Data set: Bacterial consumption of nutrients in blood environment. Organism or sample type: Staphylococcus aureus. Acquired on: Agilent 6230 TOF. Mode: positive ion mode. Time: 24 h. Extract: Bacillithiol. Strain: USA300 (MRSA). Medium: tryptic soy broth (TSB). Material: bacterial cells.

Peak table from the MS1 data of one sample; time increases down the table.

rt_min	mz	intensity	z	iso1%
5.86	143.075	6.3e3	-	-
5.86	108.077	6.2e3	-	-
5.86	182.018	6.0e3	-	-
5.88	142.160	2.5e4	-	-
5.88	212.180	2.5e4	-	-
5.88	197.057	1.9e4	-	-
5.88	151.086	9.7e3	-	-
5.88	224.114	7.7e3	-	-
5.88	374.182	7.1e3	-	-
5.88	398.243	7.0e3	-	-
5.88	657.033	7.0e3	-	-
5.88	667.399	7.0e3	-	-
5.88	519.284	6.8e3	-	-
5.88	151.129	6.4e3	-	-
5.88	425.284	6.3e3	-	-
5.90	304.208	2.8e4	-	-
5.90	252.105	1.8e4	-	-
5.90	229.193	1.6e4	-	-
5.90	522.334	1.1e4	-	-
5.90	385.166	1.0e4	-	-
5.90	291.016	1.0e4	-	-
5.90	116.117	9.6e3	-	-
5.90	121.975	9.5e3	-	-
5.90	396.266	8.7e3	-	-
5.90	263.214	8.3e3	-	-
5.90	761.373	7.1e3	-	-
5.91	237.165	3.2e4	-	-
5.91	269.115	2.0e4	-	-
5.91	295.152	1.1e4	-	-
5.91	458.383	7.0e3	-	-
5.91	504.295	7.0e3	-	-
5.91	142.119	6.8e3	-	-
5.91	306.162	6.5e3	-	-
5.91	372.250	6.3e3	-	-
5.91	970.426	6.1e3	-	-
5.91	542.254	6.1e3	-	-
5.93	214.185	4.6e4	-	-
5.93	239.134	1.7e4	-	-
5.93	300.146	1.4e4	-	-
5.93	243.144	1.3e4	-	-
